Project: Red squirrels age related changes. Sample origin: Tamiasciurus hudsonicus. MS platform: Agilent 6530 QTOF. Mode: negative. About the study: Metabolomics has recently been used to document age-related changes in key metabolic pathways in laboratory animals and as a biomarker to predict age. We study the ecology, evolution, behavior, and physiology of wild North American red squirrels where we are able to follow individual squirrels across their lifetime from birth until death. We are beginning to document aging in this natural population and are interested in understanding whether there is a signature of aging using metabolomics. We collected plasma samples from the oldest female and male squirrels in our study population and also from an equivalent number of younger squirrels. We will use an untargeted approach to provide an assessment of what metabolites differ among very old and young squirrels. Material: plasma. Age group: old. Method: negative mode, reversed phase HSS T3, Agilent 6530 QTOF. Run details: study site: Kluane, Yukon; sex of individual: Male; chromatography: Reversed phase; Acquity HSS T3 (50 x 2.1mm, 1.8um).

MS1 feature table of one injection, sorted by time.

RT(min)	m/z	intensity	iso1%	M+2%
22.82	429.164	3.3e3	28	-
22.82	987.677	2.4e3	61	-
22.82	542.342	1.9e3	-	-
22.83	552.367	9.5e3	35	-
22.83	532.303	6.2e3	-	-
22.83	591.460	3.6e3	44	-
22.83	248.961	2.3e3	-	-
22.83	522.274	1.9e3	-	-
22.84	982.709	5.7e3	62	23
22.84	299.259	4.9e3	-	-
22.84	885.552	3.9e3	-	-
22.84	455.318	3.6e3	-	-
22.84	654.315	2.8e3	-	-
22.84	970.706	2.5e3	71	32
22.84	415.321	2.1e3	-	-
22.84	718.353	4.7e3	48	-
22.84	640.336	4.1e3	35	-
22.84	668.323	3.9e3	47	-
22.84	562.309	2.3e3	-	-
22.84	708.328	1.7e3	-	-
22.84	786.345	1.7e3	-	-
22.84	594.275	1.7e3	-	-
22.86	860.594	1.7e3	-	-
22.87	587.506	1.1e4	43	-
22.87	792.608	4.6e3	47	-
22.87	613.403	3.7e3	41	-
22.87	622.374	2.8e3	-	-
22.87	479.370	1.8e3	-	-
22.88	313.191	1.0e4	19	33
22.88	391.207	6.9e3	-	-
22.88	637.520	6.0e3	-	-
22.88	511.473	5.3e3	39	-
22.88	544.355	4.5e3	-	-
22.88	764.614	4.5e3	50	-
22.88	442.170	4.5e3	-	-
22.88	684.440	3.8e3	62	-
22.88	848.654	3.7e3	67	-
22.88	670.425	3.4e3	51	-
22.88	653.402	3.3e3	-	-
22.88	975.709	3.3e3	-	-
22.88	400.161	3.2e3	-	-
22.88	385.188	3.1e3	-	-
22.88	409.331	2.8e3	37	-
22.88	591.451	2.8e3	-	-
22.88	823.629	2.7e3	62	60
22.88	469.337	2.6e3	-	-
22.88	702.419	2.4e3	-	-
22.88	722.438	2.2e3	55	52
22.88	443.166	2.1e3	-	-
22.88	372.144	2.0e3	-	-
22.88	811.676	2.0e3	-	-
22.88	832.600	1.9e3	-	-
22.88	546.355	1.7e3	-	-
22.89	688.437	1.1e4	53	20
22.89	534.319	8.9e3	40	-
22.89	424.148	8.4e3	39	-
22.89	291.209	6.4e3	-	-
22.89	584.472	5.3e3	-	-
22.89	712.433	4.6e3	-	-
22.89	669.423	4.4e3	-	-
22.89	478.202	4.2e3	-	-
22.89	694.427	4.0e3	62	-
22.89	608.468	3.9e3	-	-
22.89	418.159	3.6e3	-	-
22.89	426.152	3.6e3	-	-
22.89	873.645	3.4e3	61	40
22.89	898.668	3.0e3	69	-
22.89	441.227	3.0e3	-	-
22.89	524.289	2.6e3	-	-
22.89	661.518	2.5e3	57	-
22.89	660.410	2.5e3	68	-
22.89	450.161	2.4e3	45	-
22.89	862.558	2.4e3	-	-
22.89	720.437	2.3e3	-	-
22.89	734.457	2.2e3	-	-
22.89	726.411	2.1e3	66	62
22.89	703.418	2.1e3	-	-
22.89	485.315	2.1e3	-	-
22.89	492.178	1.9e3	-	-
22.89	642.406	1.8e3	65	-
22.89	838.629	1.8e3	-	-
22.89	545.370	1.8e3	-	-
22.89	610.473	1.7e3	-	-
22.89	409.166	1.7e3	-	-
22.89	405.172	1.1e4	37	-
22.89	657.484	7.2e3	43	-
22.89	429.182	7.1e3	-	-
22.89	363.208	7.0e3	27	-
22.89	435.345	6.3e3	30	-
22.89	633.486	6.2e3	42	-
22.89	387.207	5.1e3	-	-
22.89	668.411	5.1e3	-	-
22.89	718.428	3.9e3	73	-
22.89	448.149	3.5e3	-	-
22.89	713.437	3.4e3	-	-
22.89	663.415	3.2e3	-	-
22.89	459.193	3.0e3	35	-
22.89	923.661	2.7e3	52	38
22.89	738.449	2.5e3	67	-
22.89	464.183	2.3e3	-	-
22.89	389.205	2.2e3	-	-
22.89	762.451	2.1e3	63	-
22.89	459.346	2.0e3	-	-
22.89	468.170	2.0e3	-	-
22.89	269.248	1.9e3	-	-
22.89	449.161	1.9e3	-	-
22.89	948.673	1.8e3	72	-
22.89	725.461	1.7e3	-	-
22.89	593.453	1.7e3	-	-
22.89	665.415	1.6e3	-	-
22.92	293.248	9.0e3	22	-
22.92	393.139	4.3e3	-	-
22.92	384.162	3.5e3	-	-
22.92	478.329	3.2e3	-	-
22.92	453.179	3.0e3	-	-
22.92	395.134	2.8e3	-	-
22.92	492.353	2.1e3	-	-
22.92	487.310	1.7e3	-	-
22.93	430.186	1.9e3	-	-
22.93	493.346	1.7e3	-	-
22.94	419.152	3.7e3	-	-
22.94	559.468	1.7e3	-	-
22.94	411.346	1.9e3	-	-
22.95	710.462	4.9e3	-	-
22.95	711.454	4.2e3	51	-
22.95	655.403	3.9e3	-	-
22.95	485.212	3.3e3	-	-
22.95	379.179	2.9e3	-	-
22.95	409.121	2.8e3	-	-
22.95	657.398	2.6e3	51	-
22.95	423.348	2.3e3	-	-
22.95	475.185	1.8e3	-	-
22.96	889.725	1.0e4	63	20
22.96	134.894	8.1e3	-	-
22.96	662.425	7.1e3	-	-
22.96	444.174	7.0e3	-	-
22.96	721.461	6.3e3	52	-
22.96	407.194	6.0e3	27	-
22.96	957.712	5.5e3	58	-
22.96	663.429	5.4e3	-	-
22.96	442.096	5.3e3	-	-
22.96	444.089	5.3e3	-	-
22.96	438.142	5.2e3	-	-
22.96	426.173	4.7e3	45	-
22.96	458.155	4.4e3	47	-
22.96	461.317	4.4e3	22	-
22.96	883.708	4.3e3	53	-
22.96	951.693	4.2e3	54	30
22.96	715.444	3.8e3	41	19
22.96	435.183	3.6e3	38	-
22.96	128.949	3.3e3	-	-
22.96	398.160	3.3e3	33	-
22.96	752.411	3.2e3	51	73
22.96	645.442	3.1e3	-	-
22.96	680.430	3.1e3	-	-
22.96	191.861	3.0e3	-	-
22.96	589.449	2.9e3	58	-
22.96	445.187	2.7e3	-	-
22.96	613.509	2.5e3	-	-
22.96	969.663	2.4e3	-	-
22.96	407.122	2.3e3	-	-
22.96	502.176	2.2e3	-	-
22.96	684.424	2.2e3	-	-
22.96	804.612	2.1e3	50	-
22.96	685.420	2.1e3	65	-
22.96	481.338	2.1e3	-	-
22.96	758.453	2.0e3	61	-
22.96	504.171	1.9e3	-	-
22.96	418.146	1.7e3	-	-
22.96	941.680	1.7e3	60	-
22.96	455.371	1.6e3	-	-
22.97	926.704	6.7e3	82	31
22.97	665.428	6.7e3	43	42
22.97	704.433	6.0e3	64	29
22.97	393.289	5.8e3	25	-
22.97	455.206	5.2e3	-	-
22.97	468.182	5.1e3	-	-
22.97	644.438	3.8e3	-	-
22.97	748.449	3.5e3	53	60
22.97	416.145	3.0e3	-	-
22.97	153.868	2.9e3	-	-
22.97	440.140	2.7e3	-	-
22.97	994.714	2.6e3	66	31
22.97	155.866	2.3e3	-	-
22.97	676.465	2.1e3	-	-
22.97	395.277	1.7e3	-	-
22.97	940.677	1.7e3	-	-
22.97	380.174	1.7e3	-	-
22.98	659.550	6.7e3	42	47
22.98	900.636	4.9e3	-	-
22.98	755.527	3.1e3	-	-
22.98	396.198	1.9e3	-	-
22.98	905.829	1.9e3	-	-
22.98	669.577	1.8e3	58	-
22.99	508.342	6.1e3	-	-
22.99	682.340	2.1e3	-	-
22.99	968.626	1.8e3	-	-
22.99	664.391	8.6e3	-	-
22.99	431.188	3.1e3	-	-
22.99	654.360	2.7e3	-	-
22.99	469.182	2.3e3	-	-
22.99	479.194	2.3e3	-	-
22.99	696.437	1.7e3	67	-
23.00	678.455	7.3e3	57	-
23.00	410.178	7.0e3	-	-
23.00	367.243	3.7e3	-	-
23.00	741.482	2.5e3	-	-
23.00	379.266	2.3e3	33	-
23.00	585.181	2.1e3	55	-
23.00	732.380	2.1e3	-	-
23.00	693.458	2.0e3	-	-
23.01	471.349	7.9e3	32	-
23.01	615.536	5.3e3	-	-
23.01	473.362	4.5e3	32	-
23.01	453.360	3.1e3	-	-
23.01	369.236	2.3e3	21	-
23.01	432.183	1.9e3	-	-
23.01	446.181	1.8e3	44	-
23.01	391.464	1.7e3	-	-
23.01	197.021	1.7e3	-	-
23.02	610.415	2.1e3	-	-
23.03	480.343	2.1e3	-	-
23.04	622.410	3.3e3	-	-
23.04	569.375	2.4e3	-	-
23.04	479.220	4.7e3	-	-
23.04	351.250	3.6e3	-	-
23.04	601.446	3.4e3	48	-
23.04	680.461	2.4e3	-	-
23.04	398.176	2.3e3	-	-
23.04	630.550	1.9e3	-	-
23.05	442.203	4.8e3	-	-
23.05	337.235	4.2e3	-	-
23.05	417.183	3.8e3	-	-
23.05	369.174	2.7e3	36	-
23.05	315.253	2.2e3	-	-
23.05	405.219	1.7e3	-	-
23.06	719.470	1.8e3	-	-
23.07	455.196	6.6e3	-	-
23.07	653.555	6.3e3	50	16
23.07	407.187	6.2e3	43	-
23.07	445.178	4.6e3	-	-
23.07	343.240	4.5e3	26	-
23.07	742.490	3.9e3	-	-
23.07	447.166	3.2e3	35	-
23.07	365.222	2.8e3	28	-
23.07	437.196	2.5e3	-	-
23.07	470.193	2.5e3	-	-
23.07	717.463	2.3e3	-	-
23.07	718.470	2.3e3	-	-
23.07	637.508	1.9e3	-	-
23.07	511.225	1.6e3	-	-
23.08	480.220	9.0e3	50	18
23.08	436.191	3.8e3	-	-
23.08	426.164	2.7e3	-	-
23.08	433.212	2.5e3	-	-
23.08	494.200	2.2e3	-	-
23.08	363.251	2.2e3	-	-
23.08	730.483	1.7e3	70	-
23.09	468.216	2.3e3	-	-
23.09	862.555	2.0e3	-	-
23.11	492.352	4.0e3	41	-
23.11	192.928	2.4e3	-	-
23.13	357.281	5.4e3	-	-
23.13	231.932	1.7e3	-	-
23.13	138.894	1.7e3	-	-
23.14	610.410	5.0e3	43	-
23.14	677.486	2.0e3	-	-
23.15	102.946	2.2e3	-	-
23.16	621.439	2.9e3	35	-
23.16	467.370	1.7e3	-	-
23.16	242.943	1.7e3	-	-
23.17	197.022	3.9e3	-	-
23.17	343.230	2.8e3	-	-
23.17	377.281	2.6e3	-	-
23.18	173.928	5.3e3	-	-
23.19	494.365	2.9e3	-	-
23.19	115.921	2.3e3	-	-
23.19	295.263	1.1e4	23	-
23.19	255.232	1.1e4	16	-
23.19	281.248	1.0e4	24	-
23.19	279.232	8.3e3	17	-
23.19	561.418	6.9e3	40	-
23.19	473.362	5.9e3	33	-
23.19	607.457	5.6e3	46	-
23.19	163.897	5.5e3	-	-
23.19	119.908	5.3e3	-	-
23.19	215.032	5.0e3	-	-
23.19	129.936	4.5e3	-	-
23.19	439.377	4.2e3	32	-
23.19	545.418	3.8e3	-	-
23.19	437.362	3.6e3	33	-
23.19	569.413	3.6e3	-	-
23.19	451.374	3.6e3	-	-
23.19	449.324	3.1e3	-	-
23.19	624.432	3.0e3	-	-
23.19	585.418	2.8e3	48	-
23.19	445.322	2.5e3	-	-
23.19	277.214	2.5e3	-	-
23.19	165.895	2.3e3	-	-
23.19	621.453	2.2e3	-	-
23.19	121.904	2.2e3	-	-
23.19	623.475	2.0e3	-	-
23.19	269.246	2.0e3	-	-
23.19	497.372	1.8e3	-	-
23.19	168.030	1.8e3	-	-
23.20	119.036	1.1e4	-	-
23.20	575.465	1.1e4	42	-
23.20	577.480	9.2e3	40	-
23.20	491.360	8.3e3	47	-
23.20	293.179	6.6e3	23	-
23.20	629.552	5.7e3	50	-
23.20	179.055	5.3e3	-	-
23.20	475.375	4.6e3	-	-
23.20	161.045	4.3e3	-	-
23.20	563.429	4.1e3	43	-
23.20	525.395	3.8e3	34	-
23.20	425.362	3.7e3	-	-
23.20	207.051	3.1e3	-	-
23.20	547.431	3.0e3	40	70
23.20	519.404	2.9e3	31	-
23.20	383.315	2.9e3	-	-
23.20	98.939	2.6e3	-	-
23.20	597.445	2.6e3	-	-
23.20	493.374	2.5e3	-	-
23.20	535.403	2.5e3	-	-
23.20	740.522	2.4e3	43	-
23.20	565.444	2.3e3	-	-
23.20	603.454	2.3e3	-	-
23.20	225.061	2.0e3	-	-
23.20	303.232	1.8e3	-	-
23.20	605.446	1.8e3	45	-
23.20	579.442	1.7e3	-	-
23.21	405.299	7.4e3	33	-
23.21	325.185	7.2e3	20	-
23.21	729.625	5.2e3	59	28
23.21	555.215	2.1e3	-	-
23.21	687.574	1.9e3	-	-
23.21	549.197	1.7e3	-	-
23.22	708.464	1.1e4	59	15
23.22	470.199	9.2e3	40	-
23.22	669.461	5.2e3	44	49
23.22	692.488	5.0e3	-	-
23.22	411.136	4.4e3	-	-
23.22	661.434	4.3e3	54	-
23.22	659.440	4.2e3	-	-
23.22	568.538	3.7e3	-	-
23.22	132.939	3.3e3	-	-
23.22	601.207	2.7e3	-	-
23.22	587.202	2.6e3	46	-
23.22	793.483	2.1e3	-	-
23.22	454.222	1.9e3	-	-
23.22	825.469	1.9e3	-	-
23.22	839.472	1.8e3	-	-
23.23	446.190	9.7e3	41	41
23.23	460.171	6.6e3	35	39
23.23	907.728	5.3e3	61	-
23.23	684.458	4.1e3	57	-
23.23	398.214	3.0e3	-	-
23.23	409.138	2.9e3	-	-
23.23	647.476	2.7e3	-	-
23.23	481.210	2.5e3	-	-
23.23	715.470	2.3e3	51	-
23.23	414.204	1.7e3	-	-
23.24	409.210	5.5e3	-	-
23.24	725.492	5.1e3	38	-
23.24	428.189	4.8e3	40	19
23.24	895.771	4.2e3	61	20
23.24	666.455	3.8e3	61	-
23.24	487.228	3.8e3	-	-
23.24	719.474	3.2e3	43	-
23.24	963.758	3.2e3	61	-
23.24	957.738	2.7e3	61	-
23.24	648.471	2.7e3	-	-
23.24	440.156	2.5e3	-	-
23.24	437.197	2.4e3	-	-
23.24	477.198	2.4e3	-	-
23.24	649.470	2.0e3	-	-
23.24	889.753	1.9e3	57	-
23.24	418.163	1.7e3	-	-
23.24	399.196	1.9e3	-	-
23.27	431.196	8.9e3	31	-
23.27	423.167	4.7e3	30	30
23.28	593.363	2.2e3	-	-
23.28	603.391	1.6e3	-	-
23.29	596.424	1.9e3	44	-
23.30	536.372	5.4e3	27	-
23.30	760.398	2.5e3	47	-
23.30	720.500	1.9e3	-	-
23.31	482.234	1.0e4	36	14
23.31	614.396	7.7e3	36	41
23.31	457.217	6.8e3	-	-
23.31	692.416	6.0e3	39	-
23.31	377.268	5.1e3	24	-
23.31	447.183	3.6e3	-	-
23.31	359.296	3.5e3	26	-
23.31	459.212	2.8e3	-	-
23.31	682.385	2.4e3	-	-
23.31	496.214	2.3e3	50	-
23.31	746.516	2.3e3	58	-
23.31	345.257	2.1e3	-	-
